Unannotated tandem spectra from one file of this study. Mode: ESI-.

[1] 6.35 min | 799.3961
65.9558|332
67.9565|292
70.0115|299
216.2542|999
273.1273|276
317.2584|308
333.8430|303

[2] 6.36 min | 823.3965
178.9521|631
179.9396|739
194.2240|676
195.0951|613
220.8383|759
333.1890|776
449.9331|999

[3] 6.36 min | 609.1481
59.0136|42
71.0137|33
99.9257|178
101.0242|22
115.9204|243
116.9283|999
117.9283|25
135.0444|23
158.9382|40
184.9186|33
487.1287|52
523.1486|21
529.1394|30
547.1469|25
565.1572|62
609.1505|98

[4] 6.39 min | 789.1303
266.3271|976
288.9189|999
339.1645|843
595.9175|833

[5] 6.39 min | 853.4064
77.9965|153
86.0039|153
216.0680|999
295.1554|185
306.0706|164
568.1924|171
740.7250|162
847.3256|195

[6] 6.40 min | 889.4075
107.0700|810
287.2280|865
456.4521|982
648.0355|999
802.2606|998

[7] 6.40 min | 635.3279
59.0137|157
85.6456|154
138.2741|178
153.2726|163
215.9862|999
584.7049|172

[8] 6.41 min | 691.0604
62.8878|981
186.7859|918
232.2597|999
250.1653|968

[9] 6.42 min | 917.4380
79.9613|137
215.8577|999
287.1161|145
326.9405|146
620.2313|159
680.7858|164
828.2089|152

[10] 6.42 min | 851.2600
74.9763|185
98.7952|177
109.4552|207
110.5569|189
143.4580|197
213.6024|223
216.1039|999
315.4238|209
393.0752|219

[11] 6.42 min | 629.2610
108.0219|215
152.0110|287
198.8626|156
216.1133|999
285.1245|364
516.0595|167
533.3149|185

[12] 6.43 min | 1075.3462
129.8290|620
135.9758|480
241.9787|512
259.9650|564
272.8838|569
303.8333|999
412.4760|544
618.3223|591

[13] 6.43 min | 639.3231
94.0179|414
161.0235|999
201.8710|434
306.9324|494

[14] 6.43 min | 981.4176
125.0544|146
131.0330|152
215.7734|999
303.8376|205
690.7694|162
925.8207|218

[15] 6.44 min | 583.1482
59.0138|36
71.0138|23
99.9259|157
101.0242|27
114.9343|62
115.9206|274
116.9285|999
117.9284|37
133.0300|50
134.0373|25
135.0452|285
161.0243|132
179.0347|202
207.1015|26
461.1251|24
479.1370|33
539.1575|64
583.1460|166

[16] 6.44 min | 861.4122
115.8446|375
217.2145|999
259.8508|469
353.8566|412
495.4905|465
804.7285|602

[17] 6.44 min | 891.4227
216.1514|999
299.7159|155
503.2607|184
837.0878|212

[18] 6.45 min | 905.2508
79.1007|287
141.1222|322
216.1680|946
216.1933|999
250.9814|342

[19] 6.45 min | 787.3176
55.4809|193
62.8708|240
189.3194|200
216.3242|999
244.4718|193
341.6447|212
478.1518|233
604.5568|246

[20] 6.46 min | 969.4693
98.5026|180
167.8375|181
216.1669|999
243.4033|183
699.3823|239

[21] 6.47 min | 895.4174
215.8234|999
293.8586|228
312.0578|205
533.1539|195

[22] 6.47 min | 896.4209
81.6512|723
245.5630|723
264.0664|939
664.9532|782
675.0222|999

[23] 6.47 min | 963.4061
66.7585|290
68.8824|292
74.7433|322
81.4086|330
137.3896|381
216.3199|599
216.3527|999
216.3727|606
330.5759|358
664.8184|385
865.5496|402

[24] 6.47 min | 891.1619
148.9096|170
215.9420|999
298.0568|177
302.0005|189
430.8814|176

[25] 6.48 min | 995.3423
85.6547|247
216.1978|999
267.6045|248
326.0810|210
547.1635|250

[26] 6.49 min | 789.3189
215.7786|999
215.8048|492
270.2843|231
766.5054|289

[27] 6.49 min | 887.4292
163.1135|176
213.7534|248
216.1220|999
716.2366|187
767.7191|183

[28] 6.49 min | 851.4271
71.0141|205
177.9579|154
215.8041|999
271.8026|177
688.3425|188

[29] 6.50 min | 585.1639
99.9258|177
100.9334|32
115.9207|309
116.9285|999
117.9285|21
463.1422|28
499.1651|26
541.1760|38
585.1638|103

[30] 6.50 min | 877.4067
164.7930|195
215.8312|999
568.6448|189
581.2615|192

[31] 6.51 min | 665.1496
98.0290|153
178.1580|174
191.8993|162
216.0227|999
251.1980|183
260.8583|183

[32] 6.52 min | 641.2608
136.9327|423
147.0101|400
220.1043|999
285.1247|570

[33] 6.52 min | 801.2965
73.6659|302
95.0512|299
124.5495|357
140.0302|300
217.6530|999
310.7988|316

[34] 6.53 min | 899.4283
138.9055|459
179.1514|444
220.7693|999
326.1565|459
528.1429|508
589.6096|508

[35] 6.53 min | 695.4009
133.1044|358
220.8158|999
315.2868|425
342.3055|401
383.2310|415
620.9577|402

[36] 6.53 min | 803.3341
111.8997|251
138.8844|193
171.8138|208
171.9945|197
216.2401|999
276.0772|219
277.3268|229

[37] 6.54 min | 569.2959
59.0138|325
94.0530|160
116.9280|623
139.0748|179
215.9048|999
333.1664|196
415.8690|170

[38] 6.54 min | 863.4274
134.0412|729
213.7540|797
258.2827|800
261.3265|999
271.2198|826
826.2385|771

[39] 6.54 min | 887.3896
77.9634|180
199.8264|218
213.8212|236
216.2772|999
346.9977|194
443.2484|208
542.4034|245

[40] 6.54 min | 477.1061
59.0138|35
99.9257|116
115.9205|241
116.9284|999
117.9284|26
373.0957|34
391.1059|33
433.1159|38
477.1060|92

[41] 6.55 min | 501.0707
59.0138|30
99.0085|48
99.9256|254
100.9334|30
115.9204|444
116.9283|999
139.0757|44
281.0115|50
397.0957|25
399.1287|31
415.1096|24
457.1183|38
465.0448|52
483.0605|67

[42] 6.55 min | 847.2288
72.0798|191
150.1308|152
215.9218|999
745.2670|179
801.8173|226

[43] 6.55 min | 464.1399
59.0139|999
61.9884|393
71.0138|340
99.9253|349
110.0623|310
115.9210|274
122.8465|261
285.0395|363
286.0431|711
287.0459|565
288.0483|874
421.4036|317

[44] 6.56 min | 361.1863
85.0295|235
99.9255|603
115.9205|646
116.9284|294
119.0503|280
156.9229|137
163.0403|202
166.0402|133
196.9541|291
214.9653|999
221.7455|189
246.9676|151
326.4027|128

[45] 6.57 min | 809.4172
58.4099|149
59.6393|175
121.6757|188
215.9712|999
382.1888|204
644.6613|186

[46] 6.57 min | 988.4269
73.9661|345
112.7535|350
216.1913|639
216.2166|999
260.3292|382
333.5987|295

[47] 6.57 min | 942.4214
153.0677|216
216.1394|999
543.7025|244
581.9378|197

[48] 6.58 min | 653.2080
191.1384|168
216.0841|999
303.8348|193
500.6639|173

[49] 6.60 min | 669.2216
98.1010|181
99.9261|224
115.9207|454
116.9283|999
382.1216|210
615.4390|253

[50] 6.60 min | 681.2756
56.8958|187
93.0932|215
108.0214|466
152.0110|532
216.1248|999
230.1660|194
393.1464|223
510.1709|183

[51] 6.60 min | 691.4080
144.9638|899
147.1480|794
209.0830|999
259.9141|880
268.7361|855
402.6945|810

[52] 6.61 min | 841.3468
62.9673|266
73.0572|259
138.9594|266
216.1365|999
216.1615|390
303.8455|319
382.2011|321
416.0420|285

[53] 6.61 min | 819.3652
97.8356|419
104.3811|410
140.5140|480
213.4185|447
215.3314|465
220.3747|999
220.8848|402
267.7916|462

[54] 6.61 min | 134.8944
52.5158|248
65.7872|199
71.2817|247
83.9854|213
91.4691|208
93.0608|228
134.8945|999

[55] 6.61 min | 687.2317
90.1176|849
123.0347|858
519.1376|999
654.7173|906

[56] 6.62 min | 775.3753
163.7962|245
216.9822|999
291.2267|319
303.8423|250
344.1891|292
616.6622|271

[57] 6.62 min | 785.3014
54.7886|190
62.2321|164
64.3198|183
85.5184|171
129.5241|162
140.4869|171
165.6600|181
215.8893|999
616.9366|167
618.3510|191

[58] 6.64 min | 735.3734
162.1364|887
251.8507|825
300.3633|941
334.9341|999
395.9021|978
581.3643|889

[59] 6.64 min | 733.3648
98.9592|225
188.9596|255
216.2335|999
277.1898|230
314.9059|225

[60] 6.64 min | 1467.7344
168.9232|184
174.1363|182
216.1808|999
239.7823|187
279.3134|198
953.0571|230

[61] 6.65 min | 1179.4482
144.8842|743
298.7368|909
337.0948|969
518.9321|865
601.2189|835
630.5367|850
678.3310|862
796.5541|999

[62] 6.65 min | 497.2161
78.9589|999
96.9694|277
120.9694|24
138.9799|74
241.0115|73
335.1624|192
377.1731|52
479.2061|39
497.2151|537

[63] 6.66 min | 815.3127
82.0131|823
440.4286|977
563.6187|952
610.4382|999
666.4634|839
783.9171|946

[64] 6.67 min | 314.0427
65.0030|43
109.0296|39
133.0287|38
134.0364|36
153.0195|36
165.0183|92
171.0439|32
199.0395|121
201.0174|41
215.0345|40
227.0334|67
243.0282|87
255.0274|35
271.0243|890
272.0263|83
299.0192|999
300.0267|176
314.0424|842

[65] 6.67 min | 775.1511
130.1386|182
216.2713|999
325.2563|278
355.0393|187
548.9045|237
553.5360|195
689.2993|213

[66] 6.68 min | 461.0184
59.0137|32
71.0138|25
85.0294|32
107.0139|21
113.0242|36
133.0292|61
151.0031|39
175.0396|22
285.0401|999

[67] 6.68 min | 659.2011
80.1349|208
98.0120|246
103.6311|284
108.6938|269
208.3000|212
216.4896|416
216.5152|999
645.4295|266

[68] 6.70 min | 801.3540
215.8423|999
303.8314|167
555.7499|185
700.7656|185

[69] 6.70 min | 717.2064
163.7979|167
216.0432|999
324.0046|190
419.4081|206
529.8151|190
529.9094|212
559.0980|195

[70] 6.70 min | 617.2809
62.0538|209
115.9202|385
116.9280|999
117.9286|286
123.0444|547
190.0253|249
207.1018|742
218.0966|793
219.1012|257
303.8436|262
353.0863|795

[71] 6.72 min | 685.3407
183.1670|885
218.0014|768
261.1786|931
280.2280|806
332.3090|883
622.0552|999

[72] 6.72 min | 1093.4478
89.4354|245
118.1607|228
161.0659|243
185.3885|270
217.0017|999

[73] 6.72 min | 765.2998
55.4024|127
60.2788|142
63.8066|152
86.4318|157
119.7598|127
193.6629|157
216.0624|999
419.1220|159

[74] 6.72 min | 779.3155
62.9344|169
109.8430|172
215.8423|999
290.9430|186
329.3940|199
508.2537|192
757.1423|231
